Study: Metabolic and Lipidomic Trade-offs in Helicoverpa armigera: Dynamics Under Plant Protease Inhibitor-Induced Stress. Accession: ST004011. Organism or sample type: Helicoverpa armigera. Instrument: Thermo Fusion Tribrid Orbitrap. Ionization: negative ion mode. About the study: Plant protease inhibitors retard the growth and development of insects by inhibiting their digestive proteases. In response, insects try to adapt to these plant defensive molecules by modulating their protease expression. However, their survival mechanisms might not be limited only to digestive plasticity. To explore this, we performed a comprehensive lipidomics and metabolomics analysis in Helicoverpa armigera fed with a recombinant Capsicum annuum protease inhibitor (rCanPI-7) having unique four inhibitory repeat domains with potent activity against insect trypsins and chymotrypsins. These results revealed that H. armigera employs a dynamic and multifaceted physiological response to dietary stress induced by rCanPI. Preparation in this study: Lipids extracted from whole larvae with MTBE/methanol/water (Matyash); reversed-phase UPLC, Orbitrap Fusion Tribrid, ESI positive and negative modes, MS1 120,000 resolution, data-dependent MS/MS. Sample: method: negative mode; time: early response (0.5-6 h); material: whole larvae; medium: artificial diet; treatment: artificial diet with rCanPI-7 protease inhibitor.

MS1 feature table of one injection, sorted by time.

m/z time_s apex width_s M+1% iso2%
892.6007 704 1.1e4 7 - -
600.4947 704 1.1e4 16 - -
804.5227 706 4.1e4 13 43 -
846.5479 706 3.7e4 13 - -
1159.7223 706 2.9e4 21 62 -
1008.5406 706 2.0e4 13 - -
691.3033 706 1.8e4 13 60 -
804.5101 706 1.5e4 9 - -
809.5912 706 1.0e4 16 - -
805.5352 708 4.3e4 16 - -
786.6109 708 2.7e4 18 - -
201.1444 708 2.7e4 16 - -
797.8446 708 1.4e4 14 - -
201.3943 708 1.1e4 16 - -
713.5625 710 6.4e4 18 50 -
804.6230 710 5.9e4 7 - -
775.6400 710 5.1e4 16 - -
804.6368 710 2.5e4 16 - -
885.5968 712 6.3e4 14 40 14
580.5326 712 4.9e4 14 - -
798.6143 712 3.3e4 16 52 -
873.5958 712 3.2e4 14 50 -
694.5264 712 3.0e4 11 46 -
833.5535 712 2.0e4 12 43 -
701.5156 712 2.0e4 12 - -
670.5646 712 1.7e4 14 - -
592.5327 712 1.4e4 14 - -
197.4735 712 1.2e4 9 - -
608.4993 712 1.0e4 23 - -
745.6110 712 1.0e4 18 - -
732.5754 713 4.5e4 16 - -
824.5471 713 3.6e4 18 49 -
201.1474 713 1.2e4 16 - -
859.5595 713 9.5e3 14 - -
828.6262 715 7.6e4 14 51 -
804.6233 715 6.3e4 11 - -
776.6418 715 3.5e4 16 - -
775.6662 715 2.2e4 11 - -
439.4164 715 1.5e4 9 - -
840.6106 715 1.5e4 21 54 -
985.1622 715 1.3e4 9 62 -
838.5968 715 1.2e4 11 55 -
702.5461 717 9.2e4 16 47 -
834.6016 717 8.3e4 29 18 -
726.5182 717 7.5e4 11 - -
726.5101 717 7.5e4 14 41 -
862.5188 717 5.9e4 36 51 -
207.6484 717 3.9e4 25 - -
830.6683 717 2.9e4 27 - -
726.5975 717 2.5e4 14 - -
831.5333 717 2.1e4 27 - -
200.5987 717 1.6e4 18 - -
848.5861 717 1.5e4 29 - -
837.7515 717 1.4e4 29 - -
860.6484 717 1.3e4 12 - -
204.3588 717 1.2e4 18 - -
924.5964 719 6.0e4 39 - -
715.5511 719 5.0e4 11 - -
776.6337 721 2.4e4 20 - -
207.7746 721 1.6e4 18 - -
207.8978 721 1.6e4 27 - -
830.5377 722 8.7e4 16 78 19
347.1718 722 2.6e4 14 - -
914.5552 722 2.2e4 23 - -
582.5471 724 4.3e4 12 - -
830.6552 724 3.7e4 34 54 -
607.4960 724 3.2e4 14 - -
728.5946 724 2.2e4 11 - -
733.5850 724 1.5e4 29 - -
467.4112 726 7.5e4 11 25 -
831.5564 726 4.7e4 25 - -
663.5216 726 4.3e4 14 - -
847.5821 726 3.5e4 30 - -
535.4742 726 3.0e4 14 34 -
618.5239 726 2.5e4 20 41 -
703.5784 726 2.3e4 12 48 -
637.5061 726 2.2e4 12 51 -
207.6513 726 2.0e4 29 - -
696.5407 726 2.0e4 13 36 -
687.4710 726 1.2e4 20 - -
207.9009 726 9.5e3 21 - -
527.3380 726 9.4e3 109 - -
714.5462 728 3.2e4 18 - -
718.5411 728 2.7e4 12 - -
830.5103 728 1.3e4 20 - -
902.5925 728 1.0e4 25 - -
820.5493 729 9.4e4 16 - -
800.6277 729 6.4e4 16 52 -
564.5369 729 4.1e4 14 50 -
720.5414 729 3.8e4 16 47 -
594.5480 729 3.0e4 13 - -
611.5148 729 2.7e4 11 - -
1176.0877 729 2.7e4 7 101 -
728.5996 729 2.2e4 21 - -
1127.0345 729 2.1e4 9 81 -
685.5824 729 1.1e4 9 - -
642.5250 731 4.0e4 20 40 30
610.5737 731 3.7e4 16 - -
778.5764 731 2.5e4 13 - -
783.5642 731 2.1e4 22 50 -
610.5060 731 2.0e4 13 - -
708.5424 731 1.9e4 16 38 -
672.5803 731 1.9e4 20 61 -
802.5174 731 1.4e4 20 - -
960.5513 731 1.1e4 30 - -
620.5210 731 9.2e3 16 - -
807.6253 733 9.0e4 18 50 15
678.5305 733 6.4e4 18 44 -
880.5309 733 5.3e4 23 51 13
610.5209 733 4.9e4 13 36 -
948.5160 733 1.9e4 37 - -
875.6111 733 1.0e4 14 - -
821.5528 735 3.8e4 14 - -
1161.7364 735 2.8e4 32 67 -
630.5246 735 2.6e4 18 46 -
858.7208 735 2.5e4 16 58 -
695.4940 735 2.3e4 13 52 -
716.5614 735 2.1e4 11 - -
610.5819 735 2.0e4 13 - -
649.5540 735 1.5e4 16 - -
886.6235 735 1.3e4 18 - -
758.5902 735 1.0e4 11 - -
911.6263 735 1.0e4 14 - -
969.5779 735 9.3e3 34 - -
808.5481 737 6.6e4 14 43 -
627.5315 737 5.7e4 23 45 -
888.5539 737 5.0e4 37 55 -
792.5765 737 4.5e4 16 55 -
846.6041 737 3.1e4 13 - -
906.5463 737 2.9e4 20 52 -
802.6416 737 2.5e4 13 49 -
704.5505 737 2.0e4 22 43 -
956.5405 737 2.0e4 32 - -
635.5628 737 1.5e4 20 - -
692.4506 737 1.4e4 14 - -
876.5342 737 1.3e4 13 - -
886.5798 738 9.5e4 16 44 15
717.5945 738 3.8e4 16 61 -
1035.5583 738 3.6e4 25 - -
293.2124 738 3.1e4 50 - -
851.6203 738 2.9e4 11 67 -
724.5199 738 1.9e4 11 - -
882.6234 738 1.9e4 20 61 -
678.5686 738 1.2e4 18 - -
809.5951 740 2.4e4 13 46 -
979.5602 740 1.8e4 30 - -
1008.5404 740 1.6e4 20 - -
965.7568 740 1.0e4 21 - -
602.5297 742 9.0e4 11 38 31
955.5993 742 4.2e4 16 49 -
826.6437 742 2.4e4 13 - -
688.5662 742 1.9e4 22 - -
767.5853 742 1.6e4 30 - -
473.2826 742 1.4e4 109 - -
1001.7422 742 1.3e4 13 - -
814.6439 742 1.1e4 11 - -
1170.5289 742 1.1e4 39 - -
878.5507 742 1.0e4 7 - -
942.5588 742 9.8e3 16 - -
1034.5552 744 6.3e4 27 - -
899.6104 744 5.7e4 16 49 -
810.5637 744 4.5e4 13 44 -
632.5400 744 3.8e4 14 56 -
925.5951 744 3.7e4 41 53 -
656.5403 744 3.5e4 14 51 29
832.6498 744 3.4e4 13 49 -
734.5562 744 3.2e4 16 49 -
779.5838 744 2.8e4 20 - -
680.5461 744 2.7e4 13 45 -
954.5676 744 2.4e4 20 59 -
620.5625 744 1.8e4 16 44 -
596.5630 744 1.7e4 14 - -
710.5561 744 1.7e4 11 - -
930.5063 744 1.3e4 29 58 -
599.5296 744 1.3e4 13 - -
1024.5290 744 1.2e4 23 - -
790.5438 744 1.1e4 13 - -
285.2076 744 9.8e3 80 - -
895.5533 744 9.2e3 18 - -
722.5565 746 7.9e4 13 56 -
932.5234 746 4.0e4 13 47 -
1102.5428 746 3.0e4 23 70 -
611.5623 746 1.7e4 12 - -
1023.5855 746 1.6e4 14 - -
1000.5100 746 1.5e4 12 - -
686.5948 746 1.4e4 16 - -
957.5427 746 1.1e4 16 - -
844.6516 747 9.6e4 14 49 -
608.5632 747 6.8e4 13 - -
614.5285 747 5.1e4 14 41 31
729.5928 747 3.4e4 16 - -
912.6389 747 1.6e4 9 - -
840.6119 747 1.6e4 18 - -
992.5843 747 1.5e4 29 76 -
613.5052 747 1.5e4 11 - -
652.5877 747 1.2e4 13 - -
967.5989 747 1.1e4 18 - -
1005.5756 747 1.1e4 21 - -
672.5623 747 1.1e4 11 - -
646.5357 749 4.8e4 14 34 -
